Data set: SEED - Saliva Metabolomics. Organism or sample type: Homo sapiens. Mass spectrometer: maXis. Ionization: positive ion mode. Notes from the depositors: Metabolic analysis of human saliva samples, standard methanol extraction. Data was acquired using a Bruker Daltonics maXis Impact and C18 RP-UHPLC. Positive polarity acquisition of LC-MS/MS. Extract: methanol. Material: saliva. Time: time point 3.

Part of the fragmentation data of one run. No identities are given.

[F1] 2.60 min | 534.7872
+++ (> 50 %) at m/z 127.085	155.079.
++ (15–50 %) at m/z 70.065	126.053	129.100	195.110	244.126	252.131	283.173	380.224	477.275.
+ (≤ 15 %) at m/z 98.059	167.116	526.289.

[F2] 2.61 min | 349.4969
+++ (> 50 %) at m/z 110.070	170.057.
++ (15–50 %) at m/z 84.080	129.101	130.064	132.079	159.090	175.116.
+ (≤ 15 %) at m/z 70.065	93.044	142.064	158.090	176.116	231.121.

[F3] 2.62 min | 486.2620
+++ (> 50 %) at m/z 127.085	155.079	380.224.
++ (15–50 %) at m/z 70.065	126.053	129.101	186.122	195.109	244.127	245.111	252.131	283.172.
+ (≤ 15 %) at m/z 98.059	167.115.

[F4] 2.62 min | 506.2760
+++ (> 50 %) at m/z 126.054	195.110	244.126	283.173	380.224.
++ (15–50 %) at m/z 70.065	98.059	129.101	147.075	167.115	312.176	360.700	409.226	477.274.

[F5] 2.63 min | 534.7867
+++ (> 50 %) at m/z 127.085	155.079.
++ (15–50 %) at m/z 70.065	126.053	129.100	195.110	244.126	252.131	283.172	380.223	477.274.
+ (≤ 15 %) at m/z 98.059	167.116	526.289.

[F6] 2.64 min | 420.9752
+++ (> 50 %) at m/z 70.065	127.085	185.101	195.109	244.126	254.158	341.180.
++ (15–50 %) at m/z 112.085	115.085	147.074	167.114	194.126	237.131	282.151.

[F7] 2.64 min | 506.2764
+++ (> 50 %) at m/z 126.053	244.126	380.223.
++ (15–50 %) at m/z 70.065	98.059	129.100	147.074	167.115	186.123	195.110	283.171	312.175	360.700	477.274.

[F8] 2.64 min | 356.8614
+++ (> 50 %) at m/z 163.037.
++ (15–50 %) at m/z 110.069	135.042	145.027	155.079	244.126.
+ (≤ 15 %) at m/z 70.065	117.032	120.079	127.085	129.100	147.074	252.130	349.180.

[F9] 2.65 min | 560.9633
+++ (> 50 %) at m/z 127.085	244.126	283.172	380.223	560.965.
++ (15–50 %) at m/z 70.065	126.054	129.101	147.073	155.080	186.121	226.115	283.135	526.289.

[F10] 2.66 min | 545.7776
+++ (> 50 %) at m/z 70.065	127.085	155.079	244.126.
++ (15–50 %) at m/z 98.059	126.053	129.101	147.074	195.110	226.115	341.176.
+ (≤ 15 %) at m/z 128.087	156.082	167.115.

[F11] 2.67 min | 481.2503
+++ (> 50 %) at m/z 127.085	229.151.
++ (15–50 %) at m/z 70.064	84.044	110.069	129.064	129.101	155.078	244.125	283.173	380.222.
+ (≤ 15 %) at m/z 147.074	213.120	252.131.

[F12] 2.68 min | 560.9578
+++ (> 50 %) at m/z 127.085	155.079	213.120	244.125	252.131	310.170	407.220.
++ (15–50 %) at m/z 70.064	126.052	167.115	195.110	349.181	380.221	408.227.

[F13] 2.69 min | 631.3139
+++ (> 50 %) at m/z 244.125	283.171	380.223	496.253	623.339.
++ (15–50 %) at m/z 70.064	110.070	127.085	129.100	155.079	504.238	504.571	526.288	624.342.

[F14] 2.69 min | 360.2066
+++ (> 50 %) at m/z 86.096	110.070.
++ (15–50 %) at m/z 120.079	199.176	247.124.
+ (≤ 15 %) at m/z 84.079	87.099	93.043	111.072	136.075	193.098	225.093	231.119	239.110.

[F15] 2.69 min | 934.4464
+++ (> 50 %) at m/z 934.446.
++ (15–50 %) at m/z 127.085	155.079	244.126	856.910.
+ (≤ 15 %) at m/z 147.074	245.129	252.130	331.156	747.375	812.388	812.888	857.408	857.909.

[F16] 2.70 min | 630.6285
+++ (> 50 %) at m/z 244.125	283.171	380.222	496.254	623.339.
++ (15–50 %) at m/z 70.064	110.070	127.085	129.100	155.079	504.237	504.570	526.288	624.343.

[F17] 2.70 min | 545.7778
+++ (> 50 %) at m/z 127.085	155.079.
++ (15–50 %) at m/z 70.065	126.052	129.101	147.074	167.115	195.111	198.121	200.101	226.115	244.125	252.130	341.176.

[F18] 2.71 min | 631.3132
+++ (> 50 %) at m/z 244.125	283.171	380.222	496.254	623.338.
++ (15–50 %) at m/z 70.064	110.070	127.084	129.100	155.079	186.121	504.237	526.288	624.341.

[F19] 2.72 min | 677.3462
+++ (> 50 %) at m/z 127.084	155.079.
++ (15–50 %) at m/z 70.064	126.052	129.100	157.095	195.109	226.115	244.125	252.129	283.171	380.220.
+ (≤ 15 %) at m/z 283.135	477.268.

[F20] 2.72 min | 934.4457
+++ (> 50 %) at m/z 934.445.
++ (15–50 %) at m/z 127.084	155.079	244.125	331.155.
+ (≤ 15 %) at m/z 147.074	245.127	252.128	747.375	812.387	812.884	856.910	857.410	857.913.

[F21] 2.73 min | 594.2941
+++ (> 50 %) at m/z 127.085	155.079	226.115.
++ (15–50 %) at m/z 70.065	115.084	126.052	129.100	195.110	245.109	252.129	266.108	283.134	283.172	380.220.

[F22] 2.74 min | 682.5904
+++ (> 50 %) at m/z 157.094	244.124.
++ (15–50 %) at m/z 70.064	126.052	127.084	129.100	147.074	155.078	185.088	186.120	226.114	283.134	283.171	380.220.

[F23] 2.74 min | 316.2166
+++ (> 50 %) at m/z 86.095.
++ (15–50 %) at m/z 110.069	199.177.
+ (≤ 15 %) at m/z 84.079	87.099	103.052	120.079	121.082	136.073	159.110	175.115	176.115	203.135	227.171.

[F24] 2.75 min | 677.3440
+++ (> 50 %) at m/z 127.084	155.078.
++ (15–50 %) at m/z 70.064	126.053	129.099	157.093	195.109	226.114	244.124	252.129	283.133	283.169	380.220.
+ (≤ 15 %) at m/z 185.089.

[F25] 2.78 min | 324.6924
+++ (> 50 %) at m/z 110.068.
++ (15–50 %) at m/z 70.064	112.083	120.079	136.074	173.087	225.165	242.188	251.160.
+ (≤ 15 %) at m/z 86.094	140.078	157.102	172.102	175.113.

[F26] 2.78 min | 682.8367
+++ (> 50 %) at m/z 127.083	155.077.
++ (15–50 %) at m/z 70.064	126.051	195.108	252.127	283.168	380.218	629.320	629.655.
+ (≤ 15 %) at m/z 98.058	167.113	244.123	349.177.

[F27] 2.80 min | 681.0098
+++ (> 50 %) at m/z 127.083	155.077.
++ (15–50 %) at m/z 70.064	98.057	126.052	129.099	195.107	226.112	244.122	252.127	283.168	380.217.
+ (≤ 15 %) at m/z 283.132	349.175.

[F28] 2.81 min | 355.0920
+++ (> 50 %) at m/z 163.035.
++ (15–50 %) at m/z 135.040	145.025.
+ (≤ 15 %) at m/z 89.036	110.068	117.030	120.077	129.098	130.999	136.042	136.071	138.062	164.037	195.083.

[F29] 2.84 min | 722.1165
+++ (> 50 %) at m/z 127.083	129.099	155.078	226.113	244.123	380.218.
++ (15–50 %) at m/z 70.064	126.052	147.072	157.093	195.108	283.133	283.167	477.269.

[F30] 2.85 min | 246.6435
+++ (> 50 %) at m/z 86.095	120.078	232.134.
++ (15–50 %) at m/z 70.063	95.059	112.084	115.084	140.079	158.088	166.081	172.105	173.090	175.114	197.098.

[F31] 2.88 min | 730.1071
+++ (> 50 %) at m/z 244.123.
++ (15–50 %) at m/z 70.064	126.052	127.084	147.073	155.077	252.128	331.152	380.218.
+ (≤ 15 %) at m/z 129.099	195.108	226.113	245.126	283.169.

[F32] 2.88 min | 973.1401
+++ (> 50 %) at m/z 127.084	155.078	244.123	973.141.
++ (15–50 %) at m/z 195.108	252.128	349.178	921.784	922.118.
+ (≤ 15 %) at m/z 70.064	126.051	331.152	380.219	921.447.

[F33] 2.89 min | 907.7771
+++ (> 50 %) at m/z 157.093	226.112	244.123	380.218	907.777.
++ (15–50 %) at m/z 70.064	126.052	129.099	155.078	185.087	266.107	283.133	283.170	477.267.

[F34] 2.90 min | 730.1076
+++ (> 50 %) at m/z 155.077	244.123.
++ (15–50 %) at m/z 70.064	126.052	127.083	147.073	195.108	226.112	252.127	283.134	283.168	331.153	380.219.
+ (≤ 15 %) at m/z 245.125.

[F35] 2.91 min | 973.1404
+++ (> 50 %) at m/z 127.083	155.078	244.123.
++ (15–50 %) at m/z 126.053	157.094	195.107	226.112	252.128	349.178	380.219	973.141.
+ (≤ 15 %) at m/z 70.064	283.133	922.120.

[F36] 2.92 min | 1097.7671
+++ (> 50 %) at m/z 155.079	226.113	244.123	283.132	779.061	779.392	779.726	805.198	1078.497	1079.498	1093.017	1093.263	1093.517	1093.769.

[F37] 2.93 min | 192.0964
+++ (> 50 %) at m/z 150.088	192.097.
++ (15–50 %) at m/z 134.057.
+ (≤ 15 %) at m/z 106.063	107.070	108.078	122.055	132.078	138.062	149.080	151.091	164.067	174.088	181.069.

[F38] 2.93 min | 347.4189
+++ (> 50 %) at m/z 110.068.
+ (≤ 15 %) at m/z 70.063	83.058	84.079	93.042	121.036	129.099	136.073	152.077	176.078	176.114	179.089	225.091	231.121.

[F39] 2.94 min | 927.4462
+++ (> 50 %) at m/z 244.122.
++ (15–50 %) at m/z 70.064	126.052	127.083	147.073	155.077	157.093	195.109	226.112	245.126	266.106	283.132	380.219.
+ (≤ 15 %) at m/z 129.100.

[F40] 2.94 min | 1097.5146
+++ (> 50 %) at m/z 244.122	1093.265	1093.768.
++ (15–50 %) at m/z 155.077	226.112	266.107	283.133	779.058	779.392	1078.490	1093.012	1093.513	1094.019	1097.508.

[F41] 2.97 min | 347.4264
+++ (> 50 %) at m/z 110.071.
+ (≤ 15 %) at m/z 83.059	84.080	111.075	112.086	136.075	138.067	150.069	152.083	176.115	225.095	231.122	239.114	345.152.

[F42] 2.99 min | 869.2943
+++ (> 50 %) at m/z 157.092	226.111.
++ (15–50 %) at m/z 70.063	115.083	129.098	155.076	185.086	198.117	283.130	297.145	337.139	341.171	354.165	451.250.

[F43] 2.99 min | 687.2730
+++ (> 50 %) at m/z 136.071	249.151	277.145.
++ (15–50 %) at m/z 133.056	248.079	251.094	279.088	411.136.
+ (≤ 15 %) at m/z 137.074	250.155	278.149	440.203	555.225	687.273.

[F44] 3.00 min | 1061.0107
+++ (> 50 %) at m/z 155.076	226.110	1061.007.
++ (15–50 %) at m/z 70.063	127.082	244.121	252.125	354.164	451.247	786.050	786.385	885.100	885.430	973.142.

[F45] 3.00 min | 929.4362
+++ (> 50 %) at m/z 226.111	786.054	786.389	786.722	884.768	885.101	885.435.
++ (15–50 %) at m/z 244.121	297.145	354.164	664.078	787.058	810.065	885.771.

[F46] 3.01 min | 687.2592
+++ (> 50 %) at m/z 136.068	249.146.
++ (15–50 %) at m/z 70.062	226.107	248.074	251.089	277.140	279.083	411.127.
+ (≤ 15 %) at m/z 115.080	133.053	141.095	157.088	250.150.

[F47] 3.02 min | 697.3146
+++ (> 50 %) at m/z 226.106.
++ (15–50 %) at m/z 70.062	115.081	141.095	155.073	169.088	198.113	283.125	337.132	341.164	354.158	590.033	635.973	636.308.

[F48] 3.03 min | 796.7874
+++ (> 50 %) at m/z 226.106	786.373.
++ (15–50 %) at m/z 70.062	115.081	141.095	169.088	198.113	283.124	297.140	337.132	354.158	380.208	786.038	786.708.

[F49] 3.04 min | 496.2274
+++ (> 50 %) at m/z 136.072	202.078.
++ (15–50 %) at m/z 157.057	185.050	295.159	320.116.
+ (≤ 15 %) at m/z 115.047	137.076	167.041	174.082	203.081	233.087	250.111	296.163.

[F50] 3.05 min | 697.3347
+++ (> 50 %) at m/z 226.113.
++ (15–50 %) at m/z 70.064	115.084	126.052	127.083	141.099	155.079	169.093	195.108	198.118	283.133	341.176	354.168	636.329.

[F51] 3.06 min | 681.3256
+++ (> 50 %) at m/z 226.114.
++ (15–50 %) at m/z 70.064	115.085	126.052	127.084	141.098	155.077	169.093	195.107	198.119	283.133	323.163	354.167.
+ (≤ 15 %) at m/z 227.117.

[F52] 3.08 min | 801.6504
+++ (> 50 %) at m/z 155.078	226.113	244.123.
++ (15–50 %) at m/z 70.064	115.083	126.052	127.084	129.063	169.092	195.108	252.126	266.109	283.136	786.729.

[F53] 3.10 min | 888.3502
+++ (> 50 %) at m/z 202.078	365.137.
++ (15–50 %) at m/z 136.073	366.139	411.141	478.218	641.277	888.350.
+ (≤ 15 %) at m/z 248.082	249.155	277.149	479.220	524.222	756.300.

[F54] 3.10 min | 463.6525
+++ (> 50 %) at m/z 261.101	270.106	347.132	419.148.
++ (15–50 %) at m/z 107.047	136.074	310.109	311.113	318.121	319.115	329.115	338.123	362.138	404.141.

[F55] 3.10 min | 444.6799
+++ (> 50 %) at m/z 136.073	202.078.
++ (15–50 %) at m/z 133.058	157.057	185.051.
+ (≤ 15 %) at m/z 115.048	137.076	167.041	174.083	203.079	231.056	249.154	320.117	365.136.

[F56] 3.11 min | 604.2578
+++ (> 50 %) at m/z 136.074.
++ (15–50 %) at m/z 110.069	133.058	202.078	231.055	248.082	279.092	303.138	521.232.
+ (≤ 15 %) at m/z 120.080	213.048	226.112	249.155	251.096.

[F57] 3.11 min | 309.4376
+++ (> 50 %) at m/z 107.047	110.069.
++ (15–50 %) at m/z 120.078	136.072	270.104.
+ (≤ 15 %) at m/z 86.095	103.051	108.050	119.046	162.095	192.986	229.019	289.045	305.116.

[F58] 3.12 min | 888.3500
+++ (> 50 %) at m/z 202.078	365.137.
++ (15–50 %) at m/z 136.073	366.140	411.141	478.218	888.350.
+ (≤ 15 %) at m/z 248.082	249.154	277.148	279.091	479.220	524.222	641.278.

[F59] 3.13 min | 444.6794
+++ (> 50 %) at m/z 136.073	202.078.
++ (15–50 %) at m/z 157.057	185.051.
+ (≤ 15 %) at m/z 115.046	116.032	133.058	137.075	167.042	174.084	203.081	249.152	320.116	365.135.

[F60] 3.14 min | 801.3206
+++ (> 50 %) at m/z 250.113	278.107	391.188.
++ (15–50 %) at m/z 136.072	248.081	249.154	279.095	392.186	411.140	750.774	799.764	801.320.
+ (≤ 15 %) at m/z 226.113	277.148.

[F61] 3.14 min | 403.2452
+++ (> 50 %) at m/z 173.125.
++ (15–50 %) at m/z 86.094	110.069	136.073	201.119.
+ (≤ 15 %) at m/z 87.053	120.077	129.101	159.086	174.129	175.116	203.135	231.055	250.113.

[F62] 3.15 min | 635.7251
+++ (> 50 %) at m/z 537.750	538.252.
++ (15–50 %) at m/z 175.115	288.195	435.261	445.727	494.233	538.754	586.737	587.239.
+ (≤ 15 %) at m/z 254.072	268.087	494.738	563.350.

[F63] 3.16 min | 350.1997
+++ (> 50 %) at m/z 110.069	120.078.
++ (15–50 %) at m/z 163.035.
+ (≤ 15 %) at m/z 84.080	86.095	129.100	139.084	152.077	176.114	187.106	194.089	225.093	231.111	277.136.

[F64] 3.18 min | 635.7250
+++ (> 50 %) at m/z 175.115	537.751	538.252.
++ (15–50 %) at m/z 129.099	254.070	268.087	288.195	435.261	494.235	494.739	538.753	563.350	586.738	587.240.

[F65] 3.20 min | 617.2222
+++ (> 50 %) at m/z 120.078	166.083	185.161.
++ (15–50 %) at m/z 86.095	213.155	277.111	539.992.
+ (≤ 15 %) at m/z 84.044	186.163	199.067	231.108	314.091	432.126	477.982.

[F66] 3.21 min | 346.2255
+++ (> 50 %) at m/z 187.140.
++ (15–50 %) at m/z 86.094	110.069	142.119.
+ (≤ 15 %) at m/z 74.058	84.078	101.068	126.125	143.115	176.115	188.144	215.133	231.119	245.183.

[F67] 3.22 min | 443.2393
+++ (> 50 %) at m/z 187.104	229.150.
+ (≤ 15 %) at m/z 70.064	86.096	98.058	110.067	121.081	127.086	129.101	136.074	142.085	159.090	169.092	230.152.

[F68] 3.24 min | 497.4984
+++ (> 50 %) at m/z 188.067.
++ (15–50 %) at m/z 70.063	110.068	115.085	146.058	159.086	492.257.
+ (≤ 15 %) at m/z 170.056	205.091	217.104	226.114	425.235	425.742	467.914.

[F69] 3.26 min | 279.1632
+++ (> 50 %) at m/z 120.078.
+ (≤ 15 %) at m/z 83.059	86.095	91.054	103.051	110.068	121.081	166.081.

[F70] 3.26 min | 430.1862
+++ (> 50 %) at m/z 136.072.
++ (15–50 %) at m/z 120.078	166.083	187.140	192.097	237.116	267.128.
+ (≤ 15 %) at m/z 110.069	116.066	137.076	175.082	193.100	202.079	215.134.

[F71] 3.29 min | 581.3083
+++ (> 50 %) at m/z 279.127.
++ (15–50 %) at m/z 261.157	280.130	309.681	310.181	327.206.
+ (≤ 15 %) at m/z 70.064	197.097	213.132	214.124	247.159	358.207	424.254	544.261.

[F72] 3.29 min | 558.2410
+++ (> 50 %) at m/z 246.117	247.102	264.127.
++ (15–50 %) at m/z 136.073	166.083	202.081	219.107	248.105	267.128	274.113	275.097	292.120	375.159	540.231.

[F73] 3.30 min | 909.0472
+++ (> 50 %) at m/z 226.113	283.133	380.220.
++ (15–50 %) at m/z 70.064	115.084	127.083	129.099	155.078	198.118	339.159	390.235	477.269	582.237	632.308.

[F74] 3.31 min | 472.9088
+++ (> 50 %) at m/z 86.094	157.130	237.129.
++ (15–50 %) at m/z 84.042	84.079	102.052	120.078	129.099	130.084	147.110	181.056	254.155	258.139	350.210.

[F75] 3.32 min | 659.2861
+++ (> 50 %) at m/z 202.077.
++ (15–50 %) at m/z 136.072	365.136.
+ (≤ 15 %) at m/z 157.057	174.084	185.051	203.080	226.113	249.153	263.131	277.147	320.117	337.142	366.137.

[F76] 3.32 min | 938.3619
+++ (> 50 %) at m/z 185.160	213.157	548.216	938.359.
++ (15–50 %) at m/z 129.098	175.115	226.112	283.133	304.153	433.195	661.302	808.361	832.282	889.879.

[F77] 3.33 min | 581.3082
+++ (> 50 %) at m/z 279.127.
++ (15–50 %) at m/z 70.064	261.157	280.130	309.682	310.183	327.206	358.206.
+ (≤ 15 %) at m/z 110.069	195.108	197.100	213.134	247.159	406.730.

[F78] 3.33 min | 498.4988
+++ (> 50 %) at m/z 188.066.
++ (15–50 %) at m/z 70.064	110.070	120.078	129.099	132.080	144.077	146.057	159.088	226.112	457.901	466.231	467.240.
+ (≤ 15 %) at m/z 424.228.

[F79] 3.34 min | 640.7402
+++ (> 50 %) at m/z 136.072.
++ (15–50 %) at m/z 133.058	231.056	248.081.
+ (≤ 15 %) at m/z 87.053	137.075	202.078	213.047	230.072	249.153	251.094	279.091	336.112	411.143.

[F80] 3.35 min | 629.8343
+++ (> 50 %) at m/z 279.127	309.682	358.207.
++ (15–50 %) at m/z 247.158	253.142	261.156	280.127	295.680	310.186	311.175	358.707	406.730.
+ (≤ 15 %) at m/z 344.214	424.256.

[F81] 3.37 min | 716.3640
+++ (> 50 %) at m/z 167.078	185.088	280.158	298.169	365.137	383.147	496.229	500.294	514.236	627.318.
++ (15–50 %) at m/z 401.157	411.249	478.216	716.359.

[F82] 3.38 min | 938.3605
+++ (> 50 %) at m/z 185.160	938.358.
++ (15–50 %) at m/z 86.095	213.154	304.156	433.190	548.214	661.299	808.360	832.287	889.376	889.874.
+ (≤ 15 %) at m/z 186.163	832.793.

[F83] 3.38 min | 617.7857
+++ (> 50 %) at m/z 539.993.
++ (15–50 %) at m/z 393.960	455.979	477.976	558.003.
+ (≤ 15 %) at m/z 110.068	129.099	183.145	244.135	294.157	331.945	413.969	415.963	475.984.

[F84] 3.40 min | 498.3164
+++ (> 50 %) at m/z 183.145	286.169.
++ (15–50 %) at m/z 185.160	189.119	211.139	287.172.
+ (≤ 15 %) at m/z 70.064	86.094	120.078	129.099	184.148	188.066	240.093	268.086.

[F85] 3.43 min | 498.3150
+++ (> 50 %) at m/z 183.145	211.139	286.169.
++ (15–50 %) at m/z 70.064	86.095	188.066	189.118.
+ (≤ 15 %) at m/z 110.069	120.078	129.099	184.146	185.160	240.091	287.173.

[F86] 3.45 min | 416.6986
+++ (> 50 %) at m/z 110.069	120.078	198.107	277.134	294.160.
++ (15–50 %) at m/z 70.064	83.058	140.079	212.104	234.126	263.131	272.138	395.205.
+ (≤ 15 %) at m/z 278.139.

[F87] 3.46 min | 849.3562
+++ (> 50 %) at m/z 292.122	420.177.
++ (15–50 %) at m/z 136.072	181.092	264.129	275.097	293.125	403.150	421.181	540.232	558.241	583.236	684.280	849.354.

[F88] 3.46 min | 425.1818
+++ (> 50 %) at m/z 120.079	136.072.
++ (15–50 %) at m/z 166.082	181.093	292.123.
+ (≤ 15 %) at m/z 91.053	119.045	137.077	147.042	239.110	247.099	264.129	275.097	293.127.

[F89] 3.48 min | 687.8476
+++ (> 50 %) at m/z 687.847.
++ (15–50 %) at m/z 480.268.
+ (≤ 15 %) at m/z 70.064	155.077	229.149	240.141	268.135	383.219	434.223	481.271	496.741	618.294	631.308	631.811.

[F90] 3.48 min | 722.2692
+++ (> 50 %) at m/z 136.071.
++ (15–50 %) at m/z 133.057	231.056	248.080	249.156	279.088	336.109	411.139.
+ (≤ 15 %) at m/z 129.099	221.082	230.070	251.095	365.141	524.221.

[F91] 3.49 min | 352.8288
+++ (> 50 %) at m/z 110.069.
++ (15–50 %) at m/z 120.078	191.016.
+ (≤ 15 %) at m/z 70.064	84.079	93.044	103.054	112.084	121.081	140.078	197.095	225.096	273.127	277.135.
